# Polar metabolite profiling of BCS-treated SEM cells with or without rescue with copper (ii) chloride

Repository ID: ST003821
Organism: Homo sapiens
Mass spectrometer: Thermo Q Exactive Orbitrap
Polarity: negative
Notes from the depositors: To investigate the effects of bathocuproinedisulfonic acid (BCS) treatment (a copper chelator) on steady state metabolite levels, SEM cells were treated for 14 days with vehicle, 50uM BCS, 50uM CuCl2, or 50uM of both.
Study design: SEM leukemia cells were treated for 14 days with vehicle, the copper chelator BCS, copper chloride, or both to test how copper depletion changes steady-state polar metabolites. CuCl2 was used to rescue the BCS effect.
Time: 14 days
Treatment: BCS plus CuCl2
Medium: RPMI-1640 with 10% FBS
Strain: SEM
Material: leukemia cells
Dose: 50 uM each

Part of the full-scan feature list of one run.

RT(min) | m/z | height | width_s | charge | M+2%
7.53 | 145.051 | 1.8e5 | 45 | - | -
7.53 | 207.024 | 1.7e5 | 36 | - | -
7.53 | 185.082 | 1.7e5 | 49 | - | -
7.53 | 304.039 | 1.5e5 | 22 | - | -
7.53 | 372.994 | 1.4e5 | 28 | - | -
7.53 | 185.118 | 1.1e5 | 34 | - | -
7.53 | 145.123 | 1.0e5 | 19 | - | -
7.53 | 185.046 | 1.0e5 | 15 | - | -
7.53 | 351.035 | 9.9e4 | 7 | - | -
7.56 | 123.015 | 1.1e6 | 49 | - | -
7.56 | 183.030 | 1.6e5 | 21 | - | -
7.56 | 173.046 | 1.0e5 | 25 | - | -
7.56 | 226.018 | 9.5e4 | 15 | - | -
7.58 | 337.012 | 1.1e6 | 49 | - | -
7.58 | 80.965 | 7.1e5 | 52 | - | -
7.58 | 291.072 | 4.0e5 | 24 | 1 | -
7.58 | 345.083 | 3.5e5 | 15 | 1 | -
7.58 | 189.091 | 2.8e5 | 15 | - | -
7.58 | 142.015 | 2.3e5 | 25 | - | -
7.58 | 154.015 | 1.0e5 | 18 | - | -
7.58 | 186.041 | 9.6e4 | 15 | - | -
7.58 | 204.088 | 9.5e4 | 10 | - | -
7.58 | 395.179 | 9.5e4 | 12 | - | -
7.61 | 235.046 | 6.6e5 | 18 | 1 | -
7.61 | 172.958 | 5.6e5 | 30 | - | -
7.61 | 416.947 | 3.9e5 | 39 | - | -
7.61 | 394.944 | 2.0e5 | 19 | - | -
7.61 | 355.068 | 1.8e5 | 14 | - | -
7.61 | 183.012 | 1.7e5 | 48 | - | -
7.61 | 130.993 | 1.1e5 | 18 | - | -
7.61 | 169.051 | 1.1e5 | 10 | - | -
7.61 | 160.025 | 1.0e5 | 19 | - | -
7.63 | 212.076 | 2.6e5 | 13 | - | -
7.63 | 96.977 | 2.6e5 | 48 | - | -
7.63 | 202.049 | 2.0e5 | 15 | - | -
7.63 | 154.947 | 1.8e5 | 30 | - | -
7.63 | 112.986 | 1.3e5 | 27 | - | -
7.63 | 169.087 | 1.3e5 | 45 | - | -
7.63 | 92.022 | 1.3e5 | 45 | - | -
7.63 | 102.020 | 1.2e5 | 16 | - | -
7.63 | 193.008 | 1.1e5 | 16 | - | -
7.66 | 387.058 | 2.7e5 | 22 | 1 | -
7.66 | 185.112 | 2.5e5 | 55 | - | -
7.66 | 205.160 | 1.6e5 | 43 | - | -
7.66 | 336.898 | 1.1e5 | 18 | - | -
7.66 | 261.150 | 1.1e5 | 40 | - | -
7.66 | 318.055 | 9.9e4 | 15 | - | -
7.68 | 162.041 | 4.5e5 | 28 | - | -
7.68 | 784.156 | 2.9e5 | 12 | 1 | -
7.68 | 81.046 | 2.7e5 | 43 | - | -
7.68 | 258.921 | 2.3e5 | 25 | - | -
7.68 | 194.906 | 1.7e5 | 18 | - | -
7.68 | 752.977 | 1.5e5 | 19 | - | -
7.68 | 193.072 | 1.5e5 | 15 | - | -
7.68 | 185.057 | 1.2e5 | 9 | - | -
7.68 | 249.150 | 1.2e5 | 27 | - | -
7.68 | 276.932 | 1.2e5 | 21 | - | -
7.68 | 185.987 | 1.0e5 | 27 | - | -
7.71 | 323.062 | 1.0e6 | 22 | - | -
7.71 | 215.020 | 7.2e5 | 22 | - | -
7.71 | 313.057 | 6.1e5 | 13 | 1 | -
7.71 | 198.954 | 2.2e5 | 30 | - | -
7.71 | 313.021 | 1.8e5 | 12 | - | -
7.71 | 100.986 | 1.7e5 | 40 | - | -
7.71 | 236.105 | 1.6e5 | 27 | - | -
7.71 | 173.082 | 1.5e5 | 21 | - | -
7.71 | 110.025 | 1.1e5 | 21 | - | -
7.71 | 215.056 | 9.6e4 | 24 | - | -
7.73 | 394.924 | 1.5e5 | 9 | - | -
7.73 | 166.054 | 1.3e6 | 45 | 1 | -
7.73 | 135.971 | 1.8e5 | 49 | - | -
7.73 | 411.955 | 1.7e5 | 15 | 1 | -
7.73 | 144.030 | 1.3e5 | 43 | - | -
7.73 | 161.046 | 1.2e5 | 21 | - | -
7.73 | 357.083 | 1.0e5 | 33 | - | -
7.76 | 120.999 | 3.4e5 | 18 | - | -
7.76 | 324.066 | 1.8e5 | 17 | - | -
7.76 | 169.850 | 1.5e5 | 9 | - | -
7.76 | 211.025 | 1.1e5 | 9 | - | -
7.78 | 341.833 | 3.4e5 | 8 | - | -
7.78 | 339.835 | 2.5e5 | 8 | - | -
7.78 | 343.831 | 1.2e5 | 7 | - | -
7.78 | 294.179 | 2.0e5 | 47 | - | -
7.78 | 116.929 | 1.7e5 | 39 | - | -
7.78 | 334.991 | 1.2e5 | 15 | - | -
7.81 | 163.113 | 2.1e5 | 42 | - | -
7.81 | 80.917 | 1.4e5 | 12 | - | -
7.83 | 165.019 | 4.6e5 | 51 | - | -
7.83 | 343.068 | 3.9e5 | 11 | 1 | -
7.83 | 297.883 | 2.8e5 | 8 | - | -
7.83 | 316.981 | 2.6e5 | 15 | - | -
7.83 | 323.079 | 2.6e5 | 11 | - | -
7.83 | 561.971 | 2.2e5 | 9 | 1 | 10
7.83 | 78.919 | 1.9e5 | 9 | - | -
7.83 | 159.066 | 1.5e5 | 45 | - | -
7.83 | 151.997 | 1.5e5 | 17 | - | -
7.83 | 179.056 | 1.2e5 | 30 | - | -
7.83 | 222.765 | 1.1e5 | 9 | - | -
7.83 | 149.010 | 1.0e5 | 17 | - | -
7.85 | 531.968 | 3.2e5 | 11 | 1 | 54
7.86 | 295.885 | 3.6e5 | 8 | - | -
7.86 | 239.004 | 2.8e5 | 17 | - | -
7.86 | 253.093 | 1.6e5 | 11 | - | -
7.86 | 187.061 | 1.0e5 | 39 | - | -
7.86 | 236.988 | 1.0e5 | 16 | - | -
7.88 | 379.089 | 1.1e5 | 20 | - | -
7.88 | 389.073 | 9.6e5 | 15 | 1 | -
7.88 | 351.074 | 5.0e5 | 10 | - | -
7.88 | 131.035 | 3.7e5 | 14 | - | -
7.88 | 185.155 | 1.9e5 | 46 | - | -
7.88 | 243.486 | 1.4e5 | 9 | 2 | -
7.88 | 163.062 | 1.3e5 | 43 | - | -
7.88 | 238.007 | 1.0e5 | 16 | - | -
7.88 | 336.990 | 9.8e4 | 15 | - | -
7.90 | 363.074 | 1.8e5 | 6 | - | -
7.91 | 130.015 | 1.2e6 | 23 | - | -
7.91 | 190.036 | 1.2e6 | 27 | 1 | -
7.91 | 270.008 | 7.8e5 | 9 | 1 | 7
7.91 | 344.977 | 4.8e5 | 12 | 1 | 7
7.91 | 88.004 | 2.7e5 | 25 | - | -
7.91 | 321.083 | 2.6e5 | 15 | - | -
7.91 | 394.987 | 2.2e5 | 15 | - | -
7.91 | 123.902 | 1.9e5 | 11 | - | -
7.91 | 336.075 | 1.6e5 | 11 | - | -
7.91 | 350.078 | 1.5e5 | 8 | - | -
7.91 | 343.981 | 1.5e5 | 12 | - | -
7.91 | 247.994 | 1.3e5 | 9 | - | -
7.91 | 106.996 | 9.9e4 | 9 | - | -
7.91 | 361.058 | 9.5e4 | 13 | - | -
7.93 | 421.080 | 9.9e4 | 12 | - | -
7.93 | 76.970 | 4.9e5 | 46 | - | -
7.93 | 223.029 | 2.5e5 | 40 | - | -
7.93 | 319.029 | 2.1e5 | 9 | - | -
7.93 | 108.996 | 2.0e5 | 42 | - | -
7.93 | 362.054 | 1.4e5 | 9 | 1 | -
7.93 | 183.030 | 1.2e5 | 15 | - | -
7.93 | 135.025 | 1.2e5 | 15 | - | -
7.93 | 144.111 | 1.1e5 | 40 | - | -
7.93 | 310.003 | 9.5e4 | 14 | - | -
7.95 | 376.050 | 2.0e5 | 9 | 1 | -
7.96 | 243.051 | 9.6e5 | 9 | 1 | -
7.96 | 277.037 | 8.0e5 | 13 | 1 | -
7.96 | 407.084 | 4.1e5 | 8 | 1 | -
7.96 | 307.067 | 1.5e5 | 12 | - | -
7.96 | 247.027 | 1.4e5 | 6 | - | -
7.96 | 238.979 | 1.2e5 | 7 | - | -
7.96 | 223.046 | 1.2e5 | 23 | - | -
7.96 | 440.964 | 1.2e5 | 11 | - | -
7.96 | 135.034 | 1.1e5 | 11 | - | -
7.96 | 322.048 | 1.1e5 | 11 | - | -
7.96 | 216.051 | 1.1e5 | 20 | - | -
7.96 | 387.038 | 1.0e5 | 9 | - | -
7.98 | 249.062 | 2.3e5 | 34 | - | -
7.98 | 276.041 | 1.6e5 | 9 | - | -
7.98 | 201.041 | 1.3e6 | 15 | 1 | -
7.98 | 287.052 | 1.1e6 | 9 | - | -
7.98 | 266.999 | 5.5e5 | 13 | 1 | -
7.98 | 163.017 | 3.8e5 | 13 | - | -
7.98 | 111.020 | 3.1e5 | 10 | - | -
7.98 | 134.018 | 2.0e5 | 18 | - | -
7.98 | 161.046 | 1.4e5 | 6 | - | -
7.98 | 222.062 | 1.4e5 | 6 | - | -
7.98 | 193.014 | 1.3e5 | 15 | - | -
8.00 | 305.032 | 1.0e6 | 9 | 1 | -
8.00 | 437.094 | 3.5e5 | 9 | 1 | -
8.00 | 559.000 | 1.4e5 | 10 | 1 | -
8.01 | 165.029 | 1.2e6 | 7 | - | -
8.01 | 297.047 | 4.6e5 | 39 | - | -
8.01 | 220.984 | 4.3e5 | 12 | - | -
8.01 | 309.052 | 3.2e5 | 9 | - | -
8.01 | 304.036 | 2.8e5 | 7 | - | -
8.01 | 350.043 | 2.7e5 | 13 | - | -
8.01 | 323.043 | 2.4e5 | 9 | - | -
8.01 | 272.054 | 2.2e5 | 10 | - | -
8.01 | 266.002 | 1.8e5 | 9 | - | -
8.01 | 222.981 | 1.7e5 | 9 | - | -
8.01 | 189.021 | 1.7e5 | 7 | - | -
8.01 | 319.048 | 1.4e5 | 12 | - | -
8.01 | 283.046 | 1.3e5 | 9 | - | -
8.01 | 431.032 | 1.3e5 | 10 | - | -
8.01 | 406.998 | 1.1e5 | 6 | - | -
8.01 | 366.970 | 9.7e4 | 24 | - | -
8.01 | 275.021 | 9.5e4 | 6 | - | -
8.03 | 353.052 | 2.9e5 | 10 | - | -
8.03 | 389.053 | 1.2e5 | 7 | - | -
8.03 | 134.895 | 1.8e6 | 31 | - | -
8.03 | 291.053 | 1.5e6 | 5 | 1 | -
8.03 | 369.014 | 8.8e5 | 8 | 1 | -
8.03 | 163.031 | 4.8e5 | 12 | - | -
8.03 | 290.057 | 4.1e5 | 6 | - | -
8.03 | 363.038 | 3.4e5 | 12 | - | -
8.03 | 274.065 | 3.2e5 | 12 | - | -
8.03 | 247.063 | 2.8e5 | 6 | - | -
8.03 | 135.895 | 2.7e5 | 7 | - | -
8.03 | 578.932 | 2.3e5 | 10 | 1 | 24
8.03 | 446.991 | 2.1e5 | 10 | 1 | -
8.03 | 231.032 | 1.9e5 | 4 | - | -
8.03 | 394.009 | 1.6e5 | 12 | - | -
8.03 | 288.056 | 1.3e5 | 11 | - | -
8.05 | 349.039 | 1.8e6 | 13 | - | -
8.06 | 328.014 | 1.8e6 | 9 | 1 | 7
8.06 | 136.033 | 1.3e6 | 16 | - | -
8.06 | 293.069 | 1.1e6 | 7 | 1 | -
8.06 | 167.021 | 5.8e5 | 9 | - | -
8.06 | 535.052 | 2.9e5 | 10 | - | -
8.06 | 449.007 | 2.8e5 | 7 | - | -
8.06 | 292.072 | 2.6e5 | 7 | - | -
8.06 | 74.991 | 1.8e5 | 42 | - | -
8.06 | 338.051 | 1.6e5 | 7 | - | -
8.06 | 365.085 | 1.5e5 | 6 | - | -
8.06 | 409.099 | 1.4e5 | 7 | - | -
8.06 | 248.054 | 1.4e5 | 7 | - | -
8.06 | 237.023 | 1.3e5 | 4 | - | -
8.08 | 165.095 | 1.2e6 | 6 | - | -
8.08 | 352.059 | 2.9e5 | 10 | - | -
8.08 | 374.113 | 2.8e5 | 13 | - | -
8.08 | 169.016 | 2.7e5 | 6 | - | -
8.08 | 365.013 | 2.5e5 | 13 | - | -
8.08 | 355.069 | 1.8e5 | 7 | - | -
8.08 | 602.961 | 1.5e5 | 4 | - | -
8.08 | 551.027 | 1.2e5 | 6 | - | -
8.08 | 393.982 | 1.1e5 | 15 | - | -
8.10 | 371.029 | 1.1e6 | 7 | 1 | -
8.10 | 353.018 | 1.9e5 | 7 | - | -
8.11 | 341.018 | 1.2e6 | 8 | 1 | -
8.11 | 211.001 | 9.5e5 | 9 | - | -
8.11 | 349.014 | 7.3e5 | 7 | 1 | -
8.11 | 373.045 | 6.3e5 | 7 | 1 | -
8.11 | 195.811 | 4.6e5 | 13 | - | -
8.11 | 222.999 | 3.7e5 | 7 | - | -
8.11 | 124.023 | 3.5e5 | 60 | - | -
8.11 | 166.075 | 3.2e5 | 13 | - | -
8.11 | 268.018 | 2.8e5 | 7 | - | -
8.11 | 537.068 | 2.4e5 | 9 | - | -
8.11 | 355.035 | 1.9e5 | 6 | - | -
8.11 | 489.055 | 1.9e5 | 6 | - | -
8.11 | 376.129 | 1.6e5 | 9 | - | -
8.11 | 459.045 | 1.4e5 | 7 | - | -
8.13 | 451.022 | 1.2e5 | 7 | - | -
8.13 | 367.101 | 9.5e4 | 9 | - | -
8.13 | 134.988 | 1.4e6 | 6 | - | -
8.13 | 353.070 | 1.3e6 | 7 | 1 | -
8.13 | 201.052 | 1.0e6 | 12 | - | -
8.13 | 104.007 | 9.4e5 | 16 | - | -
8.13 | 325.024 | 4.5e5 | 6 | - | -
8.13 | 367.029 | 3.8e5 | 9 | - | -
8.13 | 164.016 | 3.5e5 | 15 | - | -
8.13 | 396.024 | 2.2e5 | 7 | - | -
8.13 | 294.008 | 2.1e5 | 4 | - | -
8.13 | 369.045 | 1.8e5 | 7 | - | -
8.13 | 582.994 | 1.8e5 | 4 | - | -
8.13 | 235.171 | 1.7e5 | 3 | - | -
8.15 | 309.035 | 2.2e5 | 7 | - | -
8.15 | 305.024 | 2.1e5 | 8 | - | -
8.15 | 539.083 | 1.6e5 | 9 | - | -
8.16 | 343.034 | 1.5e6 | 9 | 1 | -
8.16 | 71.014 | 7.2e5 | 10 | - | -
8.16 | 163.080 | 3.4e5 | 13 | - | -
8.16 | 258.023 | 3.0e5 | 3 | - | -
8.16 | 295.013 | 2.4e5 | 6 | - | -
8.16 | 134.271 | 2.4e5 | 7 | - | -
8.16 | 421.011 | 2.2e5 | 9 | - | -
8.16 | 236.106 | 1.8e5 | 4 | - | -
8.16 | 322.980 | 1.8e5 | 4 | - | -
8.16 | 418.996 | 1.7e5 | 10 | - | -
8.18 | 313.023 | 1.9e6 | 8 | 1 | -
8.18 | 165.050 | 1.3e6 | 12 | - | -
8.18 | 101.004 | 4.8e5 | 10 | - | -
8.18 | 99.008 | 4.4e5 | 9 | - | -
8.20 | 323.060 | 8.6e5 | 8 | - | -
8.20 | 185.009 | 7.4e5 | 9 | - | -
8.20 | 161.026 | 6.8e5 | 10 | - | -
8.20 | 192.989 | 5.2e5 | 10 | - | -
8.20 | 189.041 | 4.5e5 | 12 | - | -
8.20 | 321.045 | 4.4e5 | 12 | - | -
8.20 | 391.001 | 3.0e5 | 6 | - | -
8.20 | 382.983 | 2.6e5 | 7 | - | -
8.20 | 262.061 | 2.4e5 | 17 | - | -
8.20 | 315.057 | 2.2e5 | 4 | - | -
8.20 | 433.073 | 1.9e5 | 6 | - | -
8.20 | 440.030 | 1.6e5 | 13 | - | -
8.20 | 431.055 | 1.5e5 | 6 | - | -
8.20 | 365.072 | 1.4e5 | 4 | - | -
8.22 | 567.050 | 9.8e4 | 7 | - | -
8.23 | 299.062 | 1.9e6 | 13 | - | -
8.23 | 301.078 | 1.6e6 | 9 | - | -
8.23 | 263.058 | 1.4e6 | 8 | 1 | -
8.23 | 309.082 | 6.3e5 | 6 | - | -
8.23 | 101.005 | 4.8e5 | 6 | - | -
8.23 | 249.042 | 3.3e5 | 6 | - | -
8.23 | 309.210 | 2.6e5 | 9 | - | -
8.23 | 236.050 | 2.3e5 | 4 | - | -
8.23 | 423.077 | 2.1e5 | 4 | - | -
8.23 | 128.007 | 2.1e5 | 9 | - | -
8.23 | 353.008 | 1.9e5 | 8 | - | -
8.23 | 357.030 | 1.6e5 | 3 | - | -
8.23 | 507.011 | 1.4e5 | 4 | - | -
8.25 | 380.986 | 1.7e6 | 10 | 1 | -
8.25 | 135.073 | 1.1e6 | 4 | - | -
8.25 | 181.072 | 8.9e5 | 13 | - | -
8.25 | 276.041 | 5.1e5 | 10 | - | -
8.25 | 135.039 | 3.6e5 | 12 | - | -
8.25 | 332.071 | 2.0e5 | 7 | - | -
8.25 | 291.036 | 1.8e5 | 12 | - | -
8.25 | 242.176 | 1.7e5 | 7 | - | -
8.25 | 408.981 | 1.4e5 | 4 | - | -
8.27 | 277.037 | 1.9e6 | 9 | - | -
8.27 | 354.110 | 1.5e5 | 6 | - | -
8.28 | 229.035 | 1.7e6 | 9 | 1 | -
8.28 | 325.095 | 1.2e6 | 6 | 1 | -
8.28 | 219.046 | 1.0e6 | 7 | - | -
8.28 | 94.925 | 1.0e6 | 7 | - | -
8.28 | 246.057 | 8.2e5 | 9 | - | -
8.28 | 165.096 | 8.0e5 | 6 | - | -
8.28 | 247.046 | 5.1e5 | 12 | - | -
8.28 | 191.037 | 4.9e5 | 9 | - | -
8.28 | 277.057 | 3.5e5 | 12 | - | -
8.28 | 213.982 | 3.4e5 | 10 | - | -
8.28 | 324.098 | 3.0e5 | 6 | - | -
8.28 | 275.041 | 2.9e5 | 11 | - | -
8.28 | 305.052 | 2.9e5 | 9 | - | -
8.28 | 303.036 | 2.8e5 | 8 | - | -
8.28 | 263.041 | 2.8e5 | 8 | - | -
8.28 | 342.980 | 2.8e5 | 10 | - | -
8.28 | 171.030 | 2.5e5 | 9 | - | -
8.28 | 325.058 | 2.3e5 | 13 | - | -
8.28 | 285.046 | 2.2e5 | 4 | - | -
8.28 | 319.995 | 2.2e5 | 9 | - | -
8.28 | 313.057 | 1.9e5 | 6 | - | -
8.28 | 389.073 | 1.8e5 | 7 | - | -
8.28 | 387.057 | 1.8e5 | 6 | - | -
8.28 | 247.026 | 1.7e5 | 4 | - | -
8.28 | 359.062 | 1.6e5 | 11 | - | -
8.28 | 260.049 | 1.6e5 | 13 | - | -
8.28 | 139.040 | 1.5e5 | 10 | - | -
8.28 | 377.073 | 1.4e5 | 21 | - | -
8.28 | 241.000 | 1.3e5 | 3 | - | -
8.28 | 358.071 | 1.3e5 | 4 | - | -
8.28 | 558.999 | 1.1e5 | 4 | - | -
8.28 | 362.078 | 1.1e5 | 3 | - | -
8.28 | 333.083 | 1.1e5 | 7 | - | -
8.28 | 324.046 | 1.0e5 | 4 | - | -
8.28 | 338.016 | 1.0e5 | 18 | - | -
8.30 | 346.992 | 3.2e5 | 3 | - | -
8.30 | 361.078 | 2.3e5 | 7 | - | -
8.30 | 287.040 | 1.8e5 | 7 | - | -
8.30 | 413.038 | 1.6e5 | 7 | - | -
8.30 | 441.033 | 1.4e5 | 3 | - | -
8.30 | 345.084 | 1.3e5 | 6 | - | -
8.30 | 365.975 | 1.3e5 | 6 | - | -
8.30 | 119.035 | 1.6e6 | 7 | - | -
8.30 | 173.009 | 1.5e6 | 10 | - | -
8.30 | 92.928 | 1.5e6 | 7 | - | -
8.30 | 190.036 | 1.4e6 | 7 | - | -
8.30 | 266.998 | 1.3e6 | 6 | - | -
8.30 | 71.014 | 1.3e6 | 7 | - | -
8.30 | 331.067 | 1.2e6 | 7 | - | -
8.30 | 99.009 | 1.2e6 | 7 | - | -
8.30 | 214.996 | 1.2e6 | 9 | - | -
8.30 | 229.977 | 1.2e6 | 9 | - | -
8.30 | 208.935 | 1.0e6 | 4 | - | -
8.30 | 193.035 | 9.2e5 | 9 | - | -
8.30 | 238.007 | 8.9e5 | 5 | - | -
8.30 | 72.993 | 8.7e5 | 7 | - | -
8.30 | 268.018 | 8.3e5 | 6 | - | -
8.30 | 291.072 | 7.3e5 | 7 | - | -
8.30 | 249.025 | 7.2e5 | 8 | - | -
8.30 | 294.994 | 6.9e5 | 4 | - | -
8.30 | 257.030 | 6.7e5 | 9 | 1 | -
8.30 | 351.094 | 6.3e5 | 7 | 1 | 93
8.30 | 355.106 | 6.2e5 | 6 | 1 | -
8.30 | 316.981 | 6.0e5 | 6 | - | -
8.30 | 207.051 | 5.3e5 | 9 | - | -
8.30 | 163.033 | 5.1e5 | 6 | - | -
8.30 | 216.993 | 5.1e5 | 7 | - | -
8.30 | 205.035 | 4.9e5 | 7 | - | -
8.30 | 216.051 | 4.8e5 | 10 | - | -
8.30 | 249.062 | 4.6e5 | 13 | - | -
8.30 | 201.017 | 4.5e5 | 7 | - | -
8.30 | 289.056 | 4.4e5 | 6 | - | -
8.30 | 162.970 | 4.4e5 | 9 | - | -
8.30 | 130.889 | 4.2e5 | 7 | - | -
8.30 | 356.999 | 4.0e5 | 9 | 1 | -
8.30 | 155.993 | 3.9e5 | 24 | - | -
8.30 | 286.003 | 3.7e5 | 5 | - | -
8.30 | 251.004 | 3.6e5 | 6 | - | -
8.30 | 248.054 | 3.2e5 | 9 | - | -
8.30 | 212.002 | 3.2e5 | 18 | - | -
8.30 | 240.004 | 3.1e5 | 7 | - | -
8.30 | 72.943 | 3.1e5 | 7 | - | -
8.30 | 273.062 | 3.1e5 | 15 | - | -
8.30 | 142.999 | 2.9e5 | 7 | - | -
8.30 | 304.036 | 2.9e5 | 9 | - | -
8.30 | 162.041 | 2.9e5 | 7 | - | -
8.30 | 344.977 | 2.8e5 | 6 | - | -
8.30 | 185.969 | 2.7e5 | 4 | - | -
8.30 | 233.047 | 2.7e5 | 8 | - | -
8.30 | 379.069 | 2.6e5 | 11 | - | -
8.30 | 232.925 | 2.4e5 | 4 | - | -
8.30 | 243.051 | 2.4e5 | 9 | - | -
